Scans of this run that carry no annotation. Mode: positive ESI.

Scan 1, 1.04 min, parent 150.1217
{93.063 ... 12 / 107.081 ... 11 / 108.083 ... 12 / 120.078 ... 22 / 121.875 ... 4 / 122.121 ... 10 / 123.100 ... 14 / 134.094 ... 24 / 134.940 ... 9 / 135.103 ... 100 / 136.108 ... 32 / 148.112 ... 10}

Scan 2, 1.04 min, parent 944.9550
{767.105 ... 97 / 838.590 ... 94 / 845.005 ... 100}

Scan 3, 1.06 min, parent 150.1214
{90.901 ... 7 / 93.075 ... 8 / 106.067 ... 9 / 106.129 ... 3 / 108.079 ... 9 / 116.937 ... 11 / 119.069 ... 3 / 120.081 ... 15 / 121.085 ... 11 / 122.100 ... 6 / 134.095 ... 21 / 135.028 ... 6 / 135.104 ... 100 / 136.080 ... 4 / 136.105 ... 14 / 137.138 ... 5}

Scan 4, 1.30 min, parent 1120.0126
{199.059 ... 100 / 199.197 ... 9 / 200.064 ... 28 / 200.094 ... 14 / 201.062 ... 12 / 320.213 ... 9 / 348.958 ... 11 / 935.637 ... 13 / 943.988 ... 36 / 945.001 ... 17 / 945.268 ... 10 / 945.403 ... 15 / 946.003 ... 9 / 1037.661 ... 5}

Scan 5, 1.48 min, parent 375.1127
{98.977 ... 19 / 149.099 ... 12 / 177.005 ... 12 / 199.057 ... 100 / 199.121 ... 5 / 200.063 ... 14 / 201.063 ... 16 / 215.026 ... 12 / 234.984 ... 11 / 240.902 ... 4 / 250.775 ... 14 / 252.145 ... 11 / 267.955 ... 10 / 281.148 ... 14 / 282.889 ... 17 / 317.909 ... 12 / 321.211 ... 16 / 330.266 ... 8 / 331.203 ... 13 / 350.986 ... 10 / 358.886 ... 9}

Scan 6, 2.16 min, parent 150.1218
{92.950 ... 8 / 105.071 ... 9 / 108.079 ... 10 / 116.928 ... 13 / 117.055 ... 8 / 118.982 ... 15 / 119.069 ... 12 / 120.083 ... 14 / 121.081 ... 19 / 134.096 ... 46 / 135.104 ... 100 / 136.108 ... 10}

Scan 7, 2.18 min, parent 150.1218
{98.973 ... 9 / 104.050 ... 8 / 106.061 ... 10 / 107.076 ... 5 / 116.928 ... 10 / 117.066 ... 6 / 119.071 ... 9 / 120.081 ... 21 / 123.967 ... 9 / 128.962 ... 9 / 133.062 ... 7 / 134.096 ... 38 / 134.938 ... 9 / 135.104 ... 100 / 136.107 ... 11 / 146.927 ... 9 / 148.109 ... 11}

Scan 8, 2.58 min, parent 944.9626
{158.966 ... 42 / 649.847 ... 48 / 737.322 ... 69 / 765.724 ... 23 / 772.015 ... 64 / 814.476 ... 53 / 827.952 ... 100 / 860.226 ... 31}

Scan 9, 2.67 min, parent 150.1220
{91.055 ... 5 / 93.054 ... 15 / 93.071 ... 14 / 94.078 ... 11 / 107.072 ... 13 / 118.067 ... 30 / 120.084 ... 13 / 120.957 ... 9 / 121.079 ... 10 / 122.025 ... 16 / 125.996 ... 14 / 134.096 ... 59 / 135.104 ... 100 / 136.107 ... 15 / 137.112 ... 18 / 146.870 ... 9}

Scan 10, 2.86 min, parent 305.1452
{103.053 ... 39 / 117.068 ... 30 / 134.988 ... 32 / 136.061 ... 50 / 141.048 ... 37 / 157.024 ... 32 / 162.929 ... 23 / 162.947 ... 20 / 171.042 ... 33 / 180.964 ... 26 / 180.982 ... 26 / 187.146 ... 24 / 188.054 ... 26 / 190.867 ... 21 / 193.987 ... 43 / 197.006 ... 33 / 199.040 ... 44 / 209.857 ... 37 / 213.012 ... 40 / 223.028 ... 100 / 226.912 ... 36 / 236.919 ... 50 / 242.917 ... 46 / 248.825 ... 26 / 252.151 ... 28 / 255.878 ... 33 / 263.909 ... 27 / 280.934 ... 41}

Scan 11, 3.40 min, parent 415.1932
{121.105 ... 2 / 136.984 ... 2 / 147.024 ... 3 / 158.958 ... 2 / 163.069 ... 2 / 188.923 ... 2 / 217.121 ... 2 / 219.098 ... 100 / 219.139 ... 3 / 220.103 ... 23 / 221.104 ... 3 / 222.111 ... 2 / 226.184 ... 3 / 233.117 ... 2 / 237.060 ... 3 / 237.108 ... 12 / 238.113 ... 4 / 244.060 ... 2 / 262.059 ... 2 / 269.083 ... 2 / 275.979 ... 3 / 276.902 ... 3 / 280.934 ... 3 / 293.050 ... 2 / 294.890 ... 3 / 298.878 ... 3 / 305.054 ... 3 / 309.905 ... 2}

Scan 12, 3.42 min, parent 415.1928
{113.958 ... 10 / 117.075 ... 9 / 139.122 ... 8 / 153.094 ... 8 / 158.993 ... 11 / 163.036 ... 10 / 174.023 ... 9 / 179.049 ... 8 / 185.051 ... 10 / 194.961 ... 8 / 198.035 ... 11 / 219.098 ... 100 / 220.106 ... 38 / 222.895 ... 8 / 229.992 ... 11 / 237.071 ... 10 / 237.112 ... 17 / 239.056 ... 11 / 244.857 ... 9 / 247.997 ... 10 / 256.117 ... 9 / 297.006 ... 10 / 299.960 ... 8 / 303.108 ... 9 / 324.971 ... 10 / 393.218 ... 10 / 396.057 ... 11 / 413.214 ... 8}

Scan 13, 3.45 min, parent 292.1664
{54.013 ... 5 / 57.026 ... 16 / 96.036 ... 7 / 107.088 ... 13 / 114.919 ... 11 / 117.998 ... 12 / 119.034 ... 12 / 123.925 ... 7 / 136.036 ... 13 / 136.062 ... 100 / 137.043 ... 18 / 137.066 ... 11 / 146.959 ... 17 / 158.953 ... 11 / 164.983 ... 12 / 166.968 ... 11 / 191.008 ... 7 / 198.181 ... 13 / 201.097 ... 15 / 207.070 ... 15 / 216.099 ... 10 / 219.085 ... 14 / 226.930 ... 11 / 240.088 ... 16 / 241.057 ... 8 / 248.944 ... 16 / 249.007 ... 11 / 258.953 ... 13}

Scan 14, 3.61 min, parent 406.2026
{109.064 ... 70 / 135.005 ... 56 / 231.995 ... 74 / 237.115 ... 56 / 240.088 ... 51 / 249.127 ... 51 / 250.079 ... 63 / 257.070 ... 59 / 257.131 ... 70 / 259.004 ... 56 / 261.116 ... 59 / 265.897 ... 63 / 271.059 ... 51 / 279.113 ... 63 / 283.081 ... 87 / 288.075 ... 100 / 289.143 ... 68 / 314.915 ... 60 / 319.053 ... 66 / 328.864 ... 52 / 329.912 ... 63 / 335.178 ... 63 / 344.024 ... 60 / 347.061 ... 90 / 349.274 ... 60 / 360.234 ... 59 / 403.726 ... 63 / 404.218 ... 54}

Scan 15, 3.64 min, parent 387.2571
{104.117 ... 3 / 123.080 ... 2 / 153.023 ... 3 / 163.092 ... 2 / 164.991 ... 3 / 178.119 ... 23 / 179.120 ... 5 / 196.130 ... 6 / 201.040 ... 2 / 205.130 ... 100 / 206.135 ... 12 / 207.133 ... 4 / 207.959 ... 3 / 210.908 ... 2 / 223.141 ... 5 / 278.113 ... 3 / 280.895 ... 2 / 295.058 ... 2 / 296.067 ... 2 / 315.172 ... 2 / 326.940 ... 3 / 341.036 ... 3}

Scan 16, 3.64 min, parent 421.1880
{119.082 ... 18 / 121.064 ... 18 / 133.104 ... 21 / 161.030 ... 19 / 169.122 ... 20 / 173.011 ... 20 / 181.055 ... 17 / 196.052 ... 21 / 203.063 ... 18 / 205.129 ... 28 / 207.076 ... 18 / 224.067 ... 25 / 252.107 ... 18 / 268.950 ... 22 / 275.118 ... 18 / 283.087 ... 19 / 296.132 ... 22 / 319.003 ... 24 / 331.170 ... 50 / 332.168 ... 20 / 333.042 ... 24 / 333.147 ... 19 / 334.180 ... 18 / 348.861 ... 18 / 349.182 ... 100 / 377.146 ... 18 / 393.177 ... 18 / 419.217 ... 18}

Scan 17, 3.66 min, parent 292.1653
{97.954 ... 8 / 115.964 ... 9 / 116.063 ... 12 / 116.961 ... 7 / 117.957 ... 12 / 119.036 ... 10 / 123.082 ... 10 / 127.019 ... 8 / 136.061 ... 100 / 136.947 ... 8 / 137.065 ... 18 / 139.977 ... 8 / 145.064 ... 8 / 152.057 ... 8 / 154.071 ... 7 / 162.929 ... 9 / 167.086 ... 8 / 188.035 ... 8 / 208.048 ... 8 / 209.048 ... 7 / 212.098 ... 7 / 217.068 ... 8 / 223.082 ... 9 / 227.203 ... 7 / 245.073 ... 10 / 249.107 ... 9 / 256.101 ... 7 / 290.162 ... 7}

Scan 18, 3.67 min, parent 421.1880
{105.112 ... 100 / 120.961 ... 74 / 137.094 ... 99 / 149.031 ... 69 / 157.067 ... 86 / 163.067 ... 64 / 173.068 ... 74 / 176.899 ... 79 / 183.026 ... 79 / 187.065 ... 67 / 189.123 ... 66 / 205.135 ... 84 / 234.018 ... 87 / 234.130 ... 67 / 239.134 ... 81 / 249.107 ... 93 / 253.112 ... 66 / 255.146 ... 77 / 264.012 ... 100 / 266.904 ... 64 / 267.024 ... 89 / 267.070 ... 67 / 276.982 ... 86 / 318.943 ... 97 / 328.925 ... 64 / 331.185 ... 93 / 363.140 ... 69 / 391.184 ... 66}

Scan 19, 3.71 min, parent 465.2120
{119.088 ... 28 / 168.037 ... 28 / 178.998 ... 27 / 201.007 ... 29 / 208.065 ... 36 / 223.112 ... 36 / 227.938 ... 37 / 231.104 ... 28 / 233.038 ... 32 / 244.029 ... 41 / 248.972 ... 30 / 270.073 ... 28 / 277.131 ... 34 / 292.870 ... 29 / 295.180 ... 32 / 300.949 ... 36 / 323.150 ... 29 / 334.685 ... 34 / 349.177 ... 33 / 371.988 ... 35 / 375.209 ... 38 / 376.202 ... 38 / 392.253 ... 35 / 393.209 ... 100 / 394.212 ... 40 / 429.187 ... 32 / 437.185 ... 45 / 442.720 ... 36}

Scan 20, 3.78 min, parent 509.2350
{158.991 ... 26 / 159.058 ... 23 / 210.051 ... 20 / 223.055 ... 25 / 227.056 ... 21 / 230.056 ... 21 / 242.874 ... 20 / 259.113 ... 20 / 273.084 ... 29 / 273.111 ... 25 / 278.096 ... 22 / 287.052 ... 22 / 303.975 ... 34 / 309.170 ... 22 / 318.009 ... 26 / 328.081 ... 20 / 337.118 ... 26 / 342.022 ... 19 / 367.069 ... 21 / 386.968 ... 21 / 407.204 ... 23 / 419.222 ... 20 / 421.238 ... 32 / 433.867 ... 21 / 437.237 ... 100 / 438.243 ... 22 / 489.199 ... 22 / 507.361 ... 29}

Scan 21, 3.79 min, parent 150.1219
{104.007 ... 7 / 104.054 ... 4 / 105.055 ... 5 / 106.062 ... 4 / 107.072 ... 12 / 108.903 ... 5 / 115.057 ... 5 / 116.928 ... 5 / 117.066 ... 4 / 119.071 ... 4 / 120.080 ... 16 / 121.086 ... 5 / 122.097 ... 4 / 133.089 ... 3 / 134.096 ... 54 / 134.169 ... 2 / 135.014 ... 3 / 135.104 ... 100 / 135.917 ... 2 / 136.080 ... 2 / 136.107 ... 18 / 138.091 ... 4 / 148.109 ... 4}

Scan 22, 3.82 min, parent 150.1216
{91.058 ... 5 / 92.054 ... 4 / 96.080 ... 5 / 104.050 ... 3 / 105.059 ... 7 / 106.063 ... 7 / 107.075 ... 6 / 108.081 ... 5 / 118.064 ... 5 / 119.076 ... 7 / 120.082 ... 23 / 121.079 ... 6 / 122.100 ... 5 / 128.969 ... 6 / 132.957 ... 3 / 134.096 ... 59 / 135.104 ... 100 / 135.885 ... 3 / 136.106 ... 17 / 138.088 ... 5}

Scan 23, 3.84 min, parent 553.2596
{101.061 ... 61 / 117.960 ... 88 / 144.102 ... 88 / 184.066 ... 76 / 195.061 ... 69 / 205.076 ... 69 / 207.142 ... 66 / 216.131 ... 70 / 224.174 ... 67 / 228.025 ... 69 / 229.030 ... 65 / 247.095 ... 86 / 249.139 ... 67 / 294.077 ... 81 / 301.060 ... 64 / 323.130 ... 58 / 338.171 ... 64 / 353.975 ... 75 / 367.950 ... 80 / 380.011 ... 81 / 383.106 ... 66 / 408.116 ... 67 / 409.214 ... 58 / 449.184 ... 61 / 464.231 ... 67 / 476.858 ... 69 / 479.814 ... 70 / 551.310 ... 100}

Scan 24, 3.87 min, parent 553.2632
{102.070 ... 53 / 104.111 ... 55 / 124.054 ... 45 / 165.098 ... 63 / 167.076 ... 43 / 186.173 ... 59 / 193.090 ... 53 / 196.091 ... 100 / 219.081 ... 46 / 235.133 ... 47 / 253.113 ... 43 / 261.045 ... 50 / 273.107 ... 47 / 283.164 ... 51 / 294.122 ... 44 / 307.116 ... 49 / 309.132 ... 45 / 313.091 ... 50 / 329.192 ... 47 / 364.868 ... 53 / 367.210 ... 51 / 372.084 ... 53 / 437.102 ... 50 / 461.132 ... 46 / 463.263 ... 50 / 470.155 ... 46 / 477.180 ... 43 / 481.271 ... 60}

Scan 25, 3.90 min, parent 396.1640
{123.041 ... 23 / 131.084 ... 24 / 133.102 ... 19 / 135.100 ... 28 / 136.058 ... 42 / 137.068 ... 24 / 148.117 ... 23 / 155.006 ... 24 / 157.015 ... 23 / 162.077 ... 20 / 193.085 ... 22 / 194.936 ... 25 / 205.085 ... 24 / 221.042 ... 18 / 232.860 ... 27 / 234.125 ... 20 / 237.045 ... 19 / 247.020 ... 21 / 251.002 ... 19 / 259.133 ... 25 / 261.107 ... 26 / 281.058 ... 23 / 281.973 ... 35 / 307.137 ... 21 / 328.904 ... 22 / 360.199 ... 100 / 361.211 ... 18 / 370.881 ... 19}

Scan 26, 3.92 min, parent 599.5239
{116.993 ... 15 / 188.109 ... 20 / 204.111 ... 17 / 245.106 ... 17 / 248.941 ... 16 / 251.132 ... 15 / 262.930 ... 17 / 267.969 ... 19 / 269.103 ... 23 / 272.027 ... 19 / 287.072 ... 15 / 322.107 ... 15 / 327.098 ... 17 / 339.153 ... 17 / 353.190 ... 22 / 358.133 ... 16 / 377.974 ... 17 / 386.311 ... 15 / 399.152 ... 19 / 406.052 ... 15 / 444.779 ... 19 / 451.114 ... 18 / 475.187 ... 17 / 488.947 ... 18 / 498.863 ... 20 / 506.372 ... 17 / 525.182 ... 15 / 597.310 ... 100}

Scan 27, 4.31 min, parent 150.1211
{52.953 ... 3 / 65.922 ... 3 / 91.073 ... 3 / 93.071 ... 2 / 105.053 ... 3 / 106.066 ... 3 / 107.076 ... 4 / 108.088 ... 3 / 114.948 ... 2 / 117.066 ... 3 / 118.065 ... 3 / 119.071 ... 3 / 120.080 ... 14 / 121.097 ... 3 / 122.007 ... 2 / 122.060 ... 2 / 122.098 ... 3 / 134.096 ... 39 / 134.949 ... 4 / 135.103 ... 100 / 136.107 ... 10 / 137.031 ... 2 / 138.091 ... 3}

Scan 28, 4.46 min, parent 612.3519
{135.081 ... 73 / 141.056 ... 62 / 205.111 ... 76 / 206.035 ... 60 / 237.014 ... 63 / 265.145 ... 76 / 289.136 ... 64 / 291.119 ... 61 / 292.139 ... 64 / 329.157 ... 86 / 331.124 ... 64 / 340.041 ... 65 / 341.103 ... 79 / 346.097 ... 71 / 350.044 ... 70 / 356.174 ... 70 / 360.177 ... 68 / 382.200 ... 100 / 388.230 ... 65 / 393.092 ... 65 / 414.092 ... 69 / 427.993 ... 91 / 438.865 ... 63 / 456.258 ... 69 / 527.081 ... 67 / 534.275 ... 75 / 583.269 ... 61 / 610.335 ... 62}

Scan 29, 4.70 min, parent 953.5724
{97.064 ... 10 / 201.105 ... 11 / 271.167 ... 8 / 305.134 ... 8 / 310.182 ... 9 / 326.073 ... 9 / 384.923 ... 9 / 415.210 ... 9 / 427.021 ... 8 / 448.303 ... 8 / 467.317 ... 16 / 467.358 ... 10 / 481.240 ... 9 / 488.296 ... 100 / 489.296 ... 42 / 489.366 ... 8 / 490.300 ... 11 / 491.903 ... 9 / 510.288 ... 8 / 550.738 ... 9 / 615.100 ... 11 / 678.272 ... 10 / 708.307 ... 12 / 794.959 ... 8 / 808.805 ... 8 / 833.970 ... 7 / 907.285 ... 8 / 951.414 ... 10}

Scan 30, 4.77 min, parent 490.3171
{110.058 ... 13 / 139.075 ... 12 / 145.050 ... 13 / 149.056 ... 12 / 151.079 ... 12 / 161.121 ... 13 / 195.106 ... 16 / 203.027 ... 15 / 217.031 ... 12 / 243.207 ... 12 / 255.081 ... 14 / 255.115 ... 14 / 263.085 ... 13 / 273.095 ... 15 / 274.253 ... 14 / 275.253 ... 12 / 276.267 ... 13 / 291.153 ... 12 / 292.262 ... 100 / 293.263 ... 25 / 305.135 ... 12 / 311.281 ... 12 / 326.127 ... 13 / 373.180 ... 12 / 402.204 ... 12 / 443.719 ... 12 / 444.205 ... 14 / 488.301 ... 18}

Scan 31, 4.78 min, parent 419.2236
{101.017 ... 14 / 121.108 ... 18 / 131.002 ... 15 / 155.020 ... 15 / 161.050 ... 15 / 163.049 ... 14 / 165.044 ... 17 / 169.050 ... 16 / 194.090 ... 15 / 201.049 ... 15 / 208.011 ... 15 / 219.093 ... 16 / 221.056 ... 13 / 221.115 ... 100 / 222.117 ... 22 / 223.118 ... 16 / 239.047 ... 13 / 239.122 ... 15 / 241.045 ... 16 / 243.098 ... 14 / 248.885 ... 15 / 283.057 ... 13 / 289.901 ... 15 / 315.098 ... 13 / 320.911 ... 16 / 403.246 ... 13 / 405.198 ... 16 / 419.221 ... 14}

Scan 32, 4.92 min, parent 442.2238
{123.038 ... 10 / 137.052 ... 9 / 143.086 ... 9 / 168.078 ... 10 / 188.084 ... 9 / 191.065 ... 10 / 192.960 ... 15 / 195.094 ... 7 / 204.088 ... 9 / 208.061 ... 14 / 211.090 ... 9 / 214.053 ... 13 / 220.938 ... 12 / 226.068 ... 100 / 227.072 ... 17 / 237.112 ... 10 / 239.095 ... 9 / 252.094 ... 8 / 259.065 ... 8 / 269.139 ... 7 / 279.151 ... 10 / 284.686 ... 8 / 292.894 ... 8 / 299.088 ... 8 / 321.004 ... 11 / 361.954 ... 10 / 399.172 ... 8 / 406.216 ... 8}

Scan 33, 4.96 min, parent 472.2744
{97.066 ... 15 / 128.922 ... 14 / 136.061 ... 100 / 137.134 ... 14 / 147.121 ... 13 / 175.030 ... 11 / 186.054 ... 16 / 191.110 ... 11 / 191.143 ... 27 / 209.022 ... 12 / 212.864 ... 16 / 223.061 ... 13 / 223.085 ... 16 / 227.945 ... 14 / 228.095 ... 12 / 229.124 ... 12 / 231.053 ... 13 / 244.132 ... 11 / 263.056 ... 12 / 267.942 ... 14 / 292.901 ... 13 / 317.931 ... 13 / 321.168 ... 16 / 348.033 ... 13 / 369.200 ... 13 / 375.143 ... 12 / 385.990 ... 12 / 407.174 ... 12}

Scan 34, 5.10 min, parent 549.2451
{109.033 ... 62 / 141.048 ... 68 / 157.106 ... 76 / 169.047 ... 73 / 173.013 ... 63 / 173.076 ... 68 / 182.939 ... 70 / 199.084 ... 62 / 200.096 ... 69 / 201.033 ... 63 / 207.061 ... 63 / 211.084 ... 64 / 216.098 ... 85 / 221.030 ... 63 / 228.055 ... 70 / 240.057 ... 90 / 272.144 ... 70 / 292.063 ... 67 / 304.123 ... 75 / 326.907 ... 65 / 344.170 ... 63 / 353.882 ... 63 / 387.132 ... 69 / 399.183 ... 63 / 489.245 ... 69 / 523.076 ... 64 / 524.078 ... 64 / 547.310 ... 100}

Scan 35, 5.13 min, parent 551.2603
{105.067 ... 39 / 131.050 ... 42 / 136.066 ... 39 / 149.992 ... 38 / 163.064 ... 39 / 219.096 ... 49 / 248.138 ... 52 / 249.120 ... 41 / 268.963 ... 55 / 293.047 ... 45 / 295.153 ... 40 / 297.085 ... 47 / 300.049 ... 64 / 302.938 ... 38 / 305.204 ... 44 / 331.098 ... 42 / 389.187 ... 42 / 396.849 ... 51 / 405.058 ... 55 / 405.346 ... 52 / 411.278 ... 46 / 425.172 ... 43 / 453.242 ... 46 / 455.100 ... 40 / 463.177 ... 50 / 531.247 ... 39 / 548.311 ... 74 / 549.273 ... 100}

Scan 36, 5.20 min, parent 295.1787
{95.086 ... 14 / 109.067 ... 18 / 109.106 ... 12 / 111.045 ... 15 / 112.994 ... 13 / 115.055 ... 11 / 115.962 ... 12 / 118.001 ... 13 / 119.084 ... 11 / 129.044 ... 11 / 133.097 ... 10 / 137.059 ... 100 / 138.062 ... 27 / 138.944 ... 11 / 139.066 ... 10 / 140.990 ... 12 / 147.115 ... 30 / 149.092 ... 10 / 151.062 ... 10 / 163.113 ... 22 / 175.114 ... 11 / 193.099 ... 13 / 199.068 ... 14 / 204.203 ... 10 / 214.922 ... 11 / 223.074 ... 11 / 255.052 ... 12 / 255.156 ... 10}

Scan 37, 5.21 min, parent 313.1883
{94.982 ... 21 / 95.050 ... 17 / 97.066 ... 16 / 109.062 ... 32 / 109.104 ... 16 / 111.041 ... 52 / 119.086 ... 18 / 121.099 ... 19 / 123.087 ... 25 / 133.102 ... 20 / 135.114 ... 17 / 137.059 ... 100 / 137.099 ... 16 / 138.061 ... 22 / 139.077 ... 17 / 151.087 ... 17 / 152.077 ... 21 / 157.095 ... 18 / 161.090 ... 16 / 161.130 ... 18 / 165.123 ... 18 / 171.121 ... 17 / 175.109 ... 16 / 188.101 ... 17 / 194.987 ... 20 / 199.006 ... 19 / 251.138 ... 16 / 253.196 ... 18}

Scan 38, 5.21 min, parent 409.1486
{93.073 ... 75 / 107.050 ... 76 / 108.086 ... 64 / 125.098 ... 87 / 135.086 ... 70 / 167.071 ... 68 / 177.122 ... 86 / 179.066 ... 70 / 189.126 ... 62 / 200.148 ... 77 / 211.042 ... 67 / 213.166 ... 69 / 215.074 ... 61 / 219.023 ... 68 / 226.071 ... 96 / 230.083 ... 68 / 231.223 ... 67 / 235.030 ... 61 / 246.177 ... 58 / 252.901 ... 100 / 269.159 ... 75 / 289.112 ... 80 / 301.037 ... 76 / 319.114 ... 71 / 333.126 ... 61 / 349.170 ... 63 / 369.966 ... 61 / 393.171 ... 61}

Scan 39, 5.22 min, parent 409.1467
{74.055 ... 89 / 114.056 ... 100 / 117.030 ... 83 / 141.070 ... 72 / 149.099 ... 65 / 154.942 ... 73 / 159.086 ... 80 / 161.136 ... 79 / 169.107 ... 68 / 175.146 ... 77 / 176.962 ... 68 / 177.124 ... 79 / 184.046 ... 89 / 197.051 ... 77 / 201.080 ... 72 / 203.109 ... 75 / 222.892 ... 76 / 231.059 ... 72 / 237.069 ... 83 / 243.076 ... 66 / 245.044 ... 65 / 280.981 ... 75 / 291.150 ... 77 / 305.166 ... 70 / 342.129 ... 73 / 351.140 ... 77 / 355.164 ... 66 / 363.183 ... 70}

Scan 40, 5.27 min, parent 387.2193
{105.069 ... 79 / 109.104 ... 90 / 129.064 ... 87 / 135.113 ... 82 / 146.101 ... 71 / 148.085 ... 81 / 153.065 ... 85 / 161.017 ... 93 / 171.082 ... 79 / 173.095 ... 94 / 179.969 ... 88 / 183.115 ... 78 / 184.002 ... 85 / 190.991 ... 97 / 195.095 ... 100 / 197.006 ... 76 / 207.033 ... 88 / 207.065 ... 82 / 255.086 ... 74 / 261.084 ... 99 / 263.152 ... 81 / 302.208 ... 79 / 313.010 ... 85 / 321.165 ... 78 / 325.089 ... 91 / 345.183 ... 71 / 347.029 ... 81 / 383.234 ... 79}

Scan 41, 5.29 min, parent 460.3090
{96.084 ... 5 / 115.057 ... 5 / 118.087 ... 5 / 121.106 ... 6 / 123.116 ... 5 / 131.000 ... 6 / 131.077 ... 5 / 133.099 ... 7 / 135.118 ... 4 / 145.050 ... 8 / 146.029 ... 5 / 147.085 ... 6 / 164.926 ... 5 / 191.077 ... 6 / 222.079 ... 5 / 250.256 ... 15 / 259.123 ... 5 / 262.253 ... 19 / 263.253 ... 9 / 268.057 ... 5 / 280.264 ... 100 / 281.265 ... 23 / 282.270 ... 11 / 292.265 ... 6 / 317.133 ... 5 / 333.177 ... 5 / 359.045 ... 5 / 460.308 ... 5}

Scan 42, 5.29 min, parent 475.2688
{97.070 ... 71 / 124.087 ... 75 / 139.112 ... 88 / 173.076 ... 89 / 180.087 ... 88 / 196.956 ... 86 / 198.083 ... 77 / 205.122 ... 94 / 220.179 ... 71 / 230.125 ... 71 / 239.173 ... 78 / 241.005 ... 85 / 241.113 ... 68 / 249.922 ... 75 / 280.255 ... 75 / 290.190 ... 92 / 303.112 ... 68 / 317.169 ... 77 / 323.065 ... 69 / 332.182 ... 86 / 340.210 ... 71 / 361.126 ... 71 / 389.160 ... 100 / 413.255 ... 78 / 437.182 ... 74 / 471.684 ... 74 / 473.285 ... 91 / 473.319 ... 85}

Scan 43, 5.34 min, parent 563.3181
{135.046 ... 91 / 141.072 ... 77 / 157.057 ... 75 / 176.016 ... 78 / 179.153 ... 65 / 184.069 ... 77 / 189.096 ... 65 / 200.105 ... 68 / 209.149 ... 67 / 218.093 ... 65 / 237.072 ... 65 / 277.128 ... 88 / 281.095 ... 77 / 297.947 ... 80 / 304.131 ... 93 / 320.081 ... 79 / 322.168 ... 65 / 322.203 ... 65 / 337.177 ... 73 / 340.085 ... 74 / 341.161 ... 79 / 357.177 ... 70 / 365.133 ... 70 / 370.666 ... 68 / 467.742 ... 73 / 525.237 ... 93 / 560.327 ... 67 / 561.322 ... 100}

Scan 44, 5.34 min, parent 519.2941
{104.108 ... 51 / 107.080 ... 41 / 126.124 ... 52 / 142.074 ... 43 / 143.065 ... 43 / 157.098 ... 39 / 161.131 ... 49 / 175.146 ... 49 / 176.151 ... 49 / 184.072 ... 46 / 241.113 ... 45 / 277.135 ... 50 / 285.211 ... 51 / 302.149 ... 44 / 303.125 ... 42 / 306.092 ... 49 / 316.690 ... 57 / 333.151 ... 43 / 342.235 ... 53 / 351.162 ... 40 / 353.957 ... 46 / 359.255 ... 98 / 390.276 ... 51 / 393.202 ... 40 / 436.308 ... 43 / 439.194 ... 40 / 459.239 ... 100 / 461.259 ... 40}

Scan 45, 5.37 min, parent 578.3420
{104.105 ... 100 / 121.095 ... 26 / 132.103 ... 23 / 141.072 ... 27 / 184.072 ... 78 / 245.100 ... 27 / 255.194 ... 32 / 258.009 ... 25 / 325.225 ... 26 / 327.141 ... 23 / 337.020 ... 23 / 359.269 ... 36 / 370.049 ... 25 / 381.199 ... 24 / 393.312 ... 26 / 404.321 ... 23 / 444.892 ... 29 / 460.094 ... 26 / 461.209 ... 24 / 461.290 ... 23 / 488.239 ... 32 / 491.246 ... 28 / 497.072 ... 29 / 517.281 ... 27 / 550.897 ... 28 / 560.360 ... 64 / 561.374 ... 32 / 565.336 ... 23}

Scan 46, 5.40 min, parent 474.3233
{95.088 ... 17 / 96.084 ... 11 / 97.107 ... 10 / 105.069 ... 10 / 107.082 ... 20 / 118.083 ... 9 / 119.089 ... 11 / 123.056 ... 10 / 127.038 ... 15 / 139.075 ... 9 / 161.098 ... 15 / 168.138 ... 9 / 171.082 ... 9 / 189.159 ... 10 / 192.234 ... 10 / 203.986 ... 10 / 253.094 ... 9 / 258.083 ... 10 / 265.268 ... 12 / 276.269 ... 25 / 286.924 ... 11 / 294.277 ... 100 / 295.284 ... 14 / 311.151 ... 9 / 312.170 ... 10 / 338.260 ... 9 / 408.655 ... 13 / 409.338 ... 10}

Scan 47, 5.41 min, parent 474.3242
{87.976 ... 24 / 91.051 ... 17 / 94.070 ... 18 / 95.088 ... 17 / 105.068 ... 28 / 109.068 ... 17 / 119.088 ... 18 / 146.063 ... 17 / 158.099 ... 16 / 174.075 ... 21 / 191.112 ... 18 / 194.187 ... 17 / 199.039 ... 19 / 207.053 ... 20 / 221.095 ... 19 / 221.228 ... 17 / 225.114 ... 19 / 227.146 ... 18 / 234.140 ... 20 / 239.918 ... 18 / 253.217 ... 18 / 264.076 ... 18 / 294.279 ... 100 / 295.123 ... 17 / 313.091 ... 20 / 334.187 ... 17 / 353.022 ... 17 / 376.277 ... 17}

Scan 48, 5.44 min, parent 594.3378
{104.108 ... 26 / 105.106 ... 17 / 132.099 ... 19 / 133.103 ... 15 / 137.098 ... 20 / 146.980 ... 16 / 153.094 ... 15 / 158.995 ... 16 / 159.129 ... 20 / 184.074 ... 22 / 195.002 ... 15 / 215.143 ... 16 / 220.030 ... 15 / 255.123 ... 15 / 328.192 ... 16 / 347.141 ... 16 / 351.146 ... 18 / 409.245 ... 16 / 426.250 ... 22 / 485.242 ... 15 / 490.918 ... 18 / 543.151 ... 23 / 548.316 ... 100 / 549.322 ... 63 / 550.279 ... 16 / 550.331 ... 21 / 554.691 ... 15 / 560.350 ... 16}

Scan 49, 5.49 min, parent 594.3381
{104.106 ... 18 / 107.086 ... 17 / 132.098 ... 13 / 135.118 ... 16 / 141.086 ... 16 / 169.104 ... 13 / 176.093 ... 27 / 184.079 ... 26 / 203.180 ... 15 / 241.072 ... 15 / 245.028 ... 14 / 287.123 ... 16 / 306.935 ... 17 / 352.177 ... 15 / 387.179 ... 15 / 390.205 ... 17 / 404.974 ... 16 / 413.125 ... 13 / 426.237 ... 20 / 426.271 ... 14 / 466.696 ... 15 / 468.259 ... 13 / 508.288 ... 100 / 509.289 ... 24 / 512.926 ... 14 / 548.424 ... 13 / 557.306 ... 13 / 575.231 ... 14}

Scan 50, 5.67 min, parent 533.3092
{144.137 ... 67 / 170.998 ... 67 / 185.009 ... 69 / 199.030 ... 100 / 209.048 ... 79 / 213.043 ... 68 / 227.100 ... 81 / 231.946 ... 69 / 251.178 ... 81 / 264.882 ... 65 / 303.183 ... 65 / 308.145 ... 71 / 311.255 ... 72 / 325.038 ... 80 / 337.052 ... 69 / 349.221 ... 68 / 358.094 ... 77 / 359.251 ... 65 / 364.183 ... 65 / 374.298 ... 88 / 405.141 ... 67 / 415.246 ... 68 / 436.203 ... 67 / 453.280 ... 71 / 455.095 ... 67 / 473.222 ... 67 / 487.287 ... 77 / 488.298 ... 69}

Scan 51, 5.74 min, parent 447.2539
{131.005 ... 7 / 143.003 ... 5 / 151.074 ... 6 / 168.107 ... 5 / 172.014 ... 8 / 173.019 ... 5 / 190.027 ... 8 / 195.148 ... 5 / 197.046 ... 5 / 200.159 ... 6 / 204.148 ... 6 / 212.939 ... 5 / 229.112 ... 5 / 232.141 ... 6 / 235.130 ... 100 / 236.133 ... 20 / 237.141 ... 8 / 253.139 ... 20 / 267.155 ... 5 / 277.105 ... 7 / 294.276 ... 5 / 304.124 ... 5 / 333.046 ... 5 / 333.177 ... 5 / 334.195 ... 5 / 340.871 ... 5 / 371.038 ... 5 / 401.988 ... 5}

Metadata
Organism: Acropora yongei
MS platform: maXis
Preparation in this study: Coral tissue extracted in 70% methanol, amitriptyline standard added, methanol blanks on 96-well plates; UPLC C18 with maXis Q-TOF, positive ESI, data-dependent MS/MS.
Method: C18 UPLC, positive ESI, maXis Q-TOF
Material: coral tissue extract
Extract: 70% methanol
Project: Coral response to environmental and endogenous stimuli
